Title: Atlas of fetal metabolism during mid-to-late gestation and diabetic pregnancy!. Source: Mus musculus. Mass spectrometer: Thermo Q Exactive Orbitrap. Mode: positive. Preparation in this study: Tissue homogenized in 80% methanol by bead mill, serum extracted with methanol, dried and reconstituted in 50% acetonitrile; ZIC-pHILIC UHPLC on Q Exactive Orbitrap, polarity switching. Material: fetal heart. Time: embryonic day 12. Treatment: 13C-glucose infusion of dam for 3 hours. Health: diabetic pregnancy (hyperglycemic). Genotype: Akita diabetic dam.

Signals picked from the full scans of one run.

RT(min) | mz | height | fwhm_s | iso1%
6.27 | 385.1271 | 9.9e4 | 26 | -
6.27 | 160.1418 | 9.6e4 | 16 | -
6.27 | 201.1228 | 8.8e4 | 26 | -
6.27 | 175.0576 | 4.7e4 | 19 | -
6.27 | 392.0943 | 4.3e4 | 22 | -
6.27 | 247.1283 | 3.9e4 | 42 | -
6.27 | 122.0957 | 3.6e4 | 22 | -
6.27 | 97.9916 | 2.9e4 | 48 | -
6.27 | 130.1588 | 2.7e4 | 22 | -
6.27 | 85.0280 | 2.6e4 | 19 | -
6.32 | 163.0916 | 1.2e5 | 19 | -
6.32 | 181.0077 | 9.3e4 | 22 | -
6.37 | 199.0362 | 1.1e5 | 26 | -
6.37 | 156.0765 | 9.8e4 | 29 | -
6.37 | 160.1586 | 7.2e4 | 29 | -
6.37 | 102.0915 | 6.5e4 | 29 | -
6.37 | 357.2117 | 6.2e4 | 29 | -
6.37 | 144.1015 | 5.1e4 | 26 | -
6.37 | 160.1189 | 5.0e4 | 19 | -
6.37 | 386.1942 | 4.8e4 | 13 | -
6.37 | 160.1444 | 4.4e4 | 13 | -
6.37 | 144.0650 | 4.1e4 | 16 | -
6.37 | 221.0180 | 3.0e4 | 13 | -
6.37 | 401.2462 | 2.5e4 | 54 | -
6.43 | 262.1278 | 1.4e5 | 23 | -
6.43 | 160.0784 | 1.1e5 | 35 | -
6.43 | 480.1260 | 6.9e4 | 16 | -
6.43 | 263.1310 | 5.0e4 | 13 | -
6.43 | 430.1240 | 4.0e4 | 20 | -
6.43 | 172.0962 | 2.8e4 | 32 | -
6.48 | 408.1423 | 9.2e4 | 23 | -
6.48 | 129.0657 | 6.5e4 | 23 | -
6.48 | 342.2011 | 5.6e4 | 32 | -
6.48 | 276.1950 | 5.1e4 | 257 | -
6.48 | 160.1047 | 4.9e4 | 32 | -
6.48 | 160.1470 | 4.0e4 | 16 | -
6.48 | 220.0810 | 3.8e4 | 16 | -
6.48 | 210.0757 | 3.7e4 | 16 | -
6.48 | 166.1070 | 3.5e4 | 42 | -
6.48 | 171.1375 | 3.0e4 | 42 | -
6.54 | 168.0762 | 1.8e5 | 19 | -
6.54 | 256.1648 | 1.1e5 | 67 | -
6.54 | 209.0723 | 9.3e4 | 19 | -
6.54 | 162.1688 | 8.8e4 | 16 | -
6.54 | 202.0695 | 6.7e4 | 29 | -
6.54 | 259.0918 | 6.6e4 | 19 | -
6.54 | 669.1778 | 5.3e4 | 23 | 43
6.54 | 292.0345 | 5.3e4 | 16 | -
6.54 | 183.0429 | 4.5e4 | 29 | -
6.54 | 206.0623 | 3.7e4 | 16 | -
6.54 | 390.1317 | 3.4e4 | 16 | -
6.54 | 307.0583 | 3.4e4 | 16 | -
6.54 | 89.0349 | 3.2e4 | 19 | -
6.54 | 220.1170 | 3.2e4 | 19 | -
6.59 | 717.0586 | 1.2e5 | 13 | -
6.59 | 213.0937 | 1.2e5 | 58 | -
6.59 | 709.0706 | 1.1e5 | 13 | -
6.59 | 322.1057 | 1.0e5 | 19 | -
6.59 | 248.1120 | 8.1e4 | 19 | -
6.59 | 186.1062 | 6.3e4 | 70 | -
6.59 | 289.0479 | 6.3e4 | 19 | -
6.59 | 204.1170 | 6.1e4 | 13 | -
6.59 | 212.0518 | 6.0e4 | 29 | -
6.59 | 718.0194 | 5.9e4 | 13 | -
6.59 | 356.0899 | 5.8e4 | 16 | -
6.59 | 212.1081 | 5.6e4 | 35 | -
6.59 | 171.0955 | 5.5e4 | 73 | -
6.59 | 264.1072 | 4.4e4 | 19 | -
6.59 | 228.1224 | 4.3e4 | 61 | -
6.59 | 158.0810 | 4.3e4 | 51 | -
6.59 | 400.1156 | 3.6e4 | 26 | -
6.59 | 266.1226 | 3.4e4 | 45 | -
6.59 | 186.0961 | 3.3e4 | 19 | -
6.59 | 183.0965 | 3.3e4 | 16 | -
6.59 | 330.1283 | 3.2e4 | 13 | -
6.59 | 193.1331 | 2.7e4 | 32 | -
6.59 | 200.1033 | 2.5e4 | 28 | -
6.59 | 351.1572 | 2.4e4 | 16 | -
6.59 | 80.9483 | 2.2e4 | 16 | -
6.59 | 380.0950 | 2.2e4 | 13 | -
6.59 | 187.1073 | 2.1e4 | 28 | -
6.59 | 674.1331 | 1.7e4 | 13 | -
6.65 | 286.1137 | 1.5e5 | 26 | 12
6.65 | 189.1060 | 1.0e5 | 22 | -
6.65 | 574.0928 | 9.1e4 | 19 | -
6.65 | 200.1125 | 8.6e4 | 22 | -
6.65 | 332.0742 | 8.5e4 | 19 | -
6.65 | 287.1342 | 6.9e4 | 19 | -
6.65 | 316.1607 | 6.1e4 | 42 | -
6.65 | 206.1327 | 4.1e4 | 19 | -
6.65 | 365.2056 | 2.5e4 | 38 | -
6.65 | 165.0753 | 2.4e4 | 19 | -
6.65 | 596.0746 | 2.2e4 | 16 | -
6.65 | 326.0810 | 1.5e4 | 13 | -
6.65 | 141.0907 | 1.4e4 | 29 | -
6.65 | 168.1226 | 1.4e4 | 32 | -
6.70 | 212.1308 | 1.5e5 | 19 | -
6.70 | 254.1138 | 1.4e5 | 22 | -
6.70 | 212.1039 | 1.3e5 | 80 | -
6.70 | 212.0127 | 1.1e5 | 32 | -
6.70 | 261.1373 | 7.4e4 | 19 | -
6.70 | 212.0721 | 6.2e4 | 22 | -
6.70 | 493.2044 | 5.7e4 | 19 | 39
6.70 | 212.1157 | 5.7e4 | 35 | -
6.70 | 521.2069 | 4.8e4 | 16 | -
6.70 | 309.1160 | 4.3e4 | 16 | -
6.70 | 485.1764 | 3.9e4 | 16 | -
6.70 | 296.2574 | 3.5e4 | 22 | -
6.70 | 212.1199 | 3.2e4 | 19 | -
6.70 | 463.1943 | 2.9e4 | 19 | -
6.70 | 244.0479 | 2.6e4 | 16 | -
6.70 | 499.2250 | 2.5e4 | 16 | -
6.70 | 135.0665 | 2.3e4 | 38 | -
6.70 | 199.1687 | 2.2e4 | 38 | -
6.70 | 502.3144 | 2.2e4 | 28 | -
6.70 | 380.1901 | 2.2e4 | 32 | -
6.70 | 207.1238 | 1.8e4 | 28 | -
6.70 | 497.2009 | 1.4e4 | 16 | -
6.75 | 148.0965 | 1.8e5 | 28 | -
6.75 | 280.1091 | 1.3e5 | 22 | 17
6.75 | 120.0809 | 1.2e5 | 13 | -
6.75 | 120.0303 | 1.2e5 | 25 | -
6.75 | 277.0990 | 1.1e5 | 22 | 29
6.75 | 307.1092 | 1.1e5 | 19 | 28
6.75 | 515.1867 | 1.0e5 | 22 | 42
6.75 | 275.0921 | 1.0e5 | 19 | -
6.75 | 208.0779 | 9.6e4 | 22 | -
6.75 | 234.0964 | 8.6e4 | 25 | -
6.75 | 276.0956 | 7.5e4 | 22 | -
6.75 | 320.0731 | 7.3e4 | 19 | -
6.75 | 310.1119 | 5.9e4 | 25 | -
6.75 | 416.1549 | 5.4e4 | 19 | -
6.75 | 314.0837 | 5.2e4 | 19 | -
6.75 | 204.0974 | 4.5e4 | 29 | -
6.75 | 246.1805 | 4.4e4 | 19 | -
6.75 | 362.1004 | 4.2e4 | 22 | -
6.75 | 210.0847 | 4.1e4 | 19 | -
6.75 | 375.1162 | 3.6e4 | 13 | -
6.75 | 292.1017 | 3.4e4 | 19 | -
6.75 | 326.0933 | 3.3e4 | 16 | -
6.75 | 404.2052 | 3.2e4 | 22 | -
6.75 | 209.0811 | 2.9e4 | 16 | -
6.75 | 219.0971 | 2.9e4 | 28 | -
6.75 | 290.0628 | 2.4e4 | 16 | -
6.75 | 236.1034 | 2.4e4 | 19 | -
6.75 | 338.3407 | 2.3e4 | 28 | -
6.75 | 486.1792 | 2.3e4 | 13 | -
6.75 | 148.0601 | 2.3e4 | 35 | -
6.75 | 298.2731 | 2.1e4 | 28 | -
6.75 | 124.0967 | 2.1e4 | 42 | -
6.75 | 488.1862 | 1.6e4 | 13 | -
6.75 | 228.2316 | 1.5e4 | 28 | -
6.75 | 186.1233 | 1.5e4 | 25 | -
6.75 | 469.2139 | 1.4e4 | 19 | -
6.80 | 444.1496 | 1.7e5 | 19 | -
6.80 | 212.0862 | 1.6e5 | 32 | -
6.80 | 193.0943 | 1.6e5 | 90 | -
6.80 | 164.0290 | 1.5e5 | 16 | -
6.80 | 236.0725 | 1.5e5 | 19 | -
6.80 | 249.0364 | 1.3e5 | 16 | -
6.80 | 358.1960 | 8.9e4 | 19 | -
6.80 | 142.0472 | 8.8e4 | 16 | -
6.80 | 176.1277 | 7.0e4 | 22 | -
6.80 | 176.0913 | 6.6e4 | 25 | -
6.80 | 382.1991 | 5.6e4 | 48 | -
6.80 | 312.1154 | 5.5e4 | 13 | -
6.80 | 221.0418 | 4.4e4 | 19 | -
6.80 | 440.2043 | 4.2e4 | 64 | -
6.80 | 406.1308 | 4.1e4 | 19 | -
6.80 | 212.0779 | 4.1e4 | 16 | -
6.80 | 240.1167 | 3.9e4 | 16 | -
6.80 | 219.0261 | 3.6e4 | 29 | -
6.80 | 237.1063 | 3.5e4 | 19 | -
6.80 | 198.0426 | 3.4e4 | 13 | -
6.80 | 302.1436 | 3.3e4 | 16 | -
6.80 | 252.0472 | 3.2e4 | 22 | -
6.80 | 260.1710 | 2.9e4 | 19 | -
6.80 | 235.0998 | 2.7e4 | 19 | -
6.80 | 414.1389 | 2.6e4 | 39 | -
6.80 | 190.0494 | 2.4e4 | 35 | -
6.80 | 290.1700 | 2.3e4 | 13 | -
6.80 | 84.0448 | 2.3e4 | 16 | -
6.80 | 168.0685 | 2.2e4 | 29 | -
6.80 | 429.1697 | 2.2e4 | 13 | -
6.80 | 208.0885 | 2.2e4 | 19 | -
6.80 | 487.2783 | 2.0e4 | 19 | -
6.80 | 218.0439 | 2.0e4 | 23 | -
6.80 | 157.0492 | 1.7e4 | 19 | -
6.80 | 216.0659 | 1.4e4 | 16 | -
6.86 | 120.0504 | 1.7e5 | 16 | -
6.86 | 120.0700 | 1.1e5 | 19 | -
6.86 | 120.1001 | 1.0e5 | 25 | -
6.86 | 237.0759 | 8.4e4 | 16 | -
6.86 | 401.2131 | 8.4e4 | 22 | -
6.86 | 735.2326 | 7.8e4 | 19 | 45
6.86 | 121.0625 | 6.2e4 | 19 | -
6.86 | 330.1382 | 5.8e4 | 25 | -
6.86 | 290.1529 | 4.9e4 | 19 | -
6.86 | 219.0468 | 4.2e4 | 13 | -
6.86 | 279.0466 | 4.1e4 | 13 | -
6.86 | 189.0865 | 4.0e4 | 29 | -
6.86 | 346.1056 | 3.7e4 | 35 | -
6.86 | 345.1870 | 3.0e4 | 16 | -
6.86 | 216.0861 | 2.4e4 | 29 | -
6.86 | 378.0797 | 2.1e4 | 12 | -
6.86 | 447.1593 | 2.0e4 | 13 | -
6.86 | 206.1019 | 1.8e4 | 28 | -
6.86 | 232.1205 | 1.8e4 | 13 | -
6.86 | 180.1589 | 1.7e4 | 35 | -
6.86 | 502.2740 | 1.6e4 | 16 | -
6.86 | 346.1233 | 1.6e4 | 16 | -
6.91 | 212.0590 | 1.8e5 | 19 | -
6.91 | 210.0968 | 1.4e5 | 29 | -
6.91 | 120.0608 | 9.5e4 | 22 | -
6.91 | 231.0969 | 6.9e4 | 29 | -
6.91 | 245.1125 | 5.4e4 | 39 | -
6.91 | 223.0915 | 4.8e4 | 19 | -
6.91 | 338.1811 | 4.7e4 | 16 | -
6.91 | 360.1488 | 4.5e4 | 12 | -
6.91 | 294.1172 | 4.1e4 | 16 | -
6.91 | 286.1575 | 2.2e4 | 12 | -
6.96 | 773.0747 | 1.6e5 | 16 | -
6.96 | 398.0320 | 1.5e5 | 13 | -
6.96 | 523.0467 | 1.5e5 | 9 | -
6.96 | 212.0103 | 7.5e4 | 22 | -
6.96 | 332.0907 | 5.7e4 | 32 | -
6.96 | 273.0173 | 5.5e4 | 25 | -
6.96 | 212.0761 | 5.4e4 | 38 | -
6.96 | 231.1170 | 4.7e4 | 25 | -
6.96 | 223.0808 | 4.4e4 | 22 | -
6.96 | 212.1111 | 4.1e4 | 39 | -
6.96 | 383.0854 | 3.9e4 | 19 | -
7.01 | 336.0861 | 1.6e5 | 22 | -
7.01 | 310.1312 | 1.1e5 | 31 | -
7.01 | 311.1347 | 1.0e5 | 22 | -
7.01 | 247.1395 | 8.9e4 | 19 | -
7.01 | 212.0651 | 8.7e4 | 22 | -
7.01 | 219.1334 | 7.0e4 | 16 | -
7.01 | 312.1385 | 6.5e4 | 31 | -
7.01 | 196.0599 | 4.6e4 | 19 | -
7.01 | 648.0594 | 3.8e4 | 13 | -
7.01 | 229.0847 | 3.2e4 | 22 | -
7.07 | 258.1395 | 1.6e5 | 25 | -
7.07 | 315.1481 | 1.5e5 | 31 | -
7.07 | 280.0910 | 1.4e5 | 34 | -
7.07 | 174.0870 | 1.3e5 | 25 | -
7.07 | 876.1057 | 8.9e4 | 16 | -
7.07 | 751.0920 | 8.2e4 | 13 | -
7.07 | 361.0863 | 7.3e4 | 19 | -
7.07 | 86.0604 | 6.9e4 | 79 | -
7.07 | 768.1183 | 5.2e4 | 13 | -
7.07 | 232.0811 | 4.5e4 | 19 | -
7.07 | 153.1383 | 4.2e4 | 22 | -
7.07 | 196.0365 | 3.9e4 | 16 | -
7.12 | 258.0495 | 1.8e5 | 13 | -
7.12 | 258.0869 | 1.6e5 | 22 | -
7.12 | 258.0828 | 1.6e5 | 13 | -
7.12 | 283.1093 | 1.3e5 | 19 | -
7.12 | 125.9844 | 1.2e5 | 28 | -
7.12 | 469.1967 | 1.2e5 | 25 | -
7.12 | 212.1764 | 8.5e4 | 32 | -
7.12 | 126.0303 | 7.0e4 | 16 | -
7.12 | 503.0600 | 6.7e4 | 19 | -
7.12 | 337.1087 | 5.0e4 | 16 | -
7.12 | 114.0551 | 4.5e4 | 22 | -
7.12 | 452.1774 | 3.6e4 | 16 | -
7.12 | 185.0586 | 2.9e4 | 19 | -
7.17 | 127.0188 | 1.4e5 | 22 | -
7.17 | 98.9836 | 1.2e5 | 25 | -
7.17 | 257.0792 | 9.7e4 | 16 | -
7.17 | 515.2112 | 9.6e4 | 19 | -
7.17 | 446.1576 | 8.1e4 | 25 | -
7.17 | 71.0728 | 8.1e4 | 19 | -
7.17 | 90.0780 | 7.8e4 | 25 | -
7.17 | 468.1073 | 6.8e4 | 22 | -
7.17 | 110.0073 | 6.6e4 | 19 | -
7.17 | 251.0795 | 6.5e4 | 13 | -
7.17 | 258.4415 | 6.2e4 | 22 | -
7.17 | 563.5491 | 6.1e4 | 19 | -
7.17 | 643.1046 | 5.6e4 | 13 | -
7.17 | 261.6045 | 5.2e4 | 16 | -
7.17 | 71.0717 | 4.7e4 | 22 | -
7.17 | 132.0258 | 4.4e4 | 19 | -
7.17 | 143.0668 | 4.3e4 | 13 | -
7.17 | 93.0750 | 4.0e4 | 18 | -
7.17 | 230.0434 | 3.9e4 | 19 | -
7.17 | 965.1532 | 3.8e4 | 12 | -
7.17 | 246.0214 | 3.7e4 | 22 | -
7.17 | 520.0857 | 3.4e4 | 13 | -
7.17 | 186.1486 | 2.6e4 | 32 | -
7.23 | 715.1261 | 1.4e5 | 19 | 40
7.23 | 86.0960 | 8.1e4 | 22 | -
7.23 | 90.0524 | 6.8e4 | 22 | -
7.23 | 257.7794 | 6.5e4 | 22 | -
7.23 | 131.0814 | 6.3e4 | 25 | -
7.23 | 90.0331 | 4.8e4 | 22 | -
7.28 | 272.0787 | 1.2e5 | 35 | -
7.28 | 125.9830 | 1.0e5 | 25 | -
7.28 | 405.2077 | 7.0e4 | 22 | -
7.28 | 91.0523 | 5.2e4 | 25 | -
7.28 | 328.1859 | 2.8e4 | 28 | -
7.33 | 90.0647 | 1.3e5 | 28 | -
7.33 | 735.0971 | 8.3e4 | 12 | -
7.33 | 278.0990 | 6.1e4 | 28 | -
7.33 | 87.0789 | 5.7e4 | 25 | -
7.33 | 272.0902 | 5.2e4 | 15 | -
7.33 | 237.0368 | 3.7e4 | 19 | -
7.38 | 258.0751 | 1.5e5 | 32 | -
7.38 | 147.0505 | 1.5e5 | 16 | -
7.38 | 485.0693 | 1.3e5 | 19 | -
7.38 | 522.1189 | 5.8e4 | 16 | -
7.38 | 360.0550 | 5.6e4 | 16 | -
7.38 | 90.0464 | 5.3e4 | 28 | -
7.38 | 147.0630 | 4.3e4 | 28 | -
7.38 | 135.0661 | 3.5e4 | 56 | -
7.43 | 123.0553 | 1.8e5 | 28 | -
7.43 | 789.1279 | 1.5e5 | 25 | 40
7.43 | 90.0575 | 1.2e5 | 32 | -
7.43 | 610.0839 | 1.1e5 | 16 | -
7.43 | 147.0664 | 1.0e5 | 19 | -
7.43 | 559.1562 | 9.8e4 | 22 | -
7.43 | 130.0657 | 7.1e4 | 19 | -
7.43 | 72.0556 | 6.0e4 | 22 | -
7.43 | 217.1289 | 5.8e4 | 16 | -
7.43 | 110.0288 | 4.9e4 | 22 | -
7.43 | 542.0666 | 4.7e4 | 19 | -
7.43 | 273.0822 | 4.2e4 | 13 | -
7.43 | 110.0398 | 4.2e4 | 19 | -
7.48 | 171.0761 | 1.2e5 | 32 | -
7.48 | 92.0167 | 9.2e4 | 22 | -
7.48 | 73.7900 | 8.6e4 | 16 | -
7.48 | 136.0612 | 8.0e4 | 28 | -
7.48 | 238.0914 | 6.8e4 | 35 | -
7.48 | 189.1228 | 6.6e4 | 25 | -
7.48 | 212.1365 | 4.0e4 | 22 | -
7.48 | 116.0343 | 3.1e4 | 19 | -
7.48 | 156.0972 | 3.0e4 | 19 | -
7.48 | 244.1118 | 3.0e4 | 22 | -
7.48 | 382.0370 | 2.6e4 | 19 | -
7.54 | 101.0711 | 1.8e5 | 28 | -
7.54 | 146.1649 | 9.9e4 | 66 | -
7.54 | 144.9818 | 8.4e4 | 301 | -
7.54 | 147.0868 | 7.8e4 | 22 | -
7.54 | 130.0681 | 4.8e4 | 19 | -
7.54 | 217.1066 | 3.6e4 | 19 | -
7.54 | 324.1487 | 3.4e4 | 16 | -
7.54 | 149.0345 | 3.3e4 | 13 | -
7.54 | 110.0145 | 2.9e4 | 22 | -
7.54 | 274.1217 | 2.7e4 | 16 | -
7.59 | 321.1138 | 1.9e5 | 25 | -
7.59 | 169.0578 | 1.7e5 | 19 | -
7.59 | 149.0229 | 1.6e5 | 35 | -
7.59 | 212.0839 | 1.4e5 | 22 | -
7.59 | 155.0422 | 1.3e5 | 19 | -
7.59 | 147.1011 | 1.3e5 | 13 | -
7.59 | 268.1018 | 8.4e4 | 25 | -
7.59 | 270.0632 | 8.3e4 | 28 | -
7.59 | 397.0933 | 7.6e4 | 16 | -
7.59 | 367.1487 | 7.5e4 | 19 | -
7.59 | 147.0647 | 6.8e4 | 22 | -
7.59 | 323.1440 | 6.7e4 | 22 | -
7.59 | 272.1707 | 6.1e4 | 16 | -
7.59 | 433.1043 | 4.7e4 | 13 | -
7.59 | 413.0885 | 4.1e4 | 13 | -
7.59 | 167.0334 | 4.1e4 | 13 | -
7.59 | 157.0736 | 4.0e4 | 29 | -
7.59 | 725.1935 | 4.0e4 | 16 | -
7.59 | 344.1472 | 4.0e4 | 13 | -
7.59 | 219.0969 | 4.0e4 | 13 | -
7.59 | 244.1648 | 3.8e4 | 13 | -
7.59 | 269.1054 | 3.7e4 | 19 | -
7.59 | 130.0103 | 3.6e4 | 19 | -
7.59 | 173.0915 | 3.0e4 | 25 | -
7.59 | 301.1331 | 3.0e4 | 13 | -
7.59 | 112.0506 | 3.0e4 | 13 | -
7.59 | 201.1227 | 2.9e4 | 13 | -
7.59 | 142.0862 | 2.3e4 | 22 | -
7.64 | 110.0714 | 1.6e5 | 35 | -
7.64 | 212.0863 | 1.1e5 | 22 | -
7.64 | 220.0808 | 7.2e4 | 26 | -
7.64 | 295.1127 | 4.9e4 | 22 | -
7.64 | 136.5892 | 4.3e4 | 16 | -
7.64 | 158.0808 | 4.0e4 | 35 | -
7.64 | 296.1158 | 3.5e4 | 19 | -
7.64 | 344.0647 | 2.8e4 | 13 | -
7.70 | 519.1773 | 1.2e5 | 25 | -
7.70 | 310.0555 | 6.9e4 | 16 | -
7.70 | 266.1227 | 6.6e4 | 16 | -
7.70 | 531.1349 | 5.3e4 | 19 | -
7.70 | 273.0739 | 5.1e4 | 13 | -
7.75 | 148.0401 | 1.8e5 | 10 | -
7.75 | 293.0911 | 1.7e5 | 22 | -
7.75 | 212.1051 | 1.2e5 | 22 | -
7.75 | 98.9828 | 1.0e5 | 13 | -
7.75 | 301.1417 | 8.1e4 | 60 | -
7.75 | 149.0430 | 7.6e4 | 31 | -
7.75 | 441.1467 | 7.1e4 | 25 | -
7.75 | 595.1568 | 6.9e4 | 16 | -
7.75 | 657.2722 | 5.6e4 | 16 | -
7.75 | 438.1362 | 5.1e4 | 13 | -
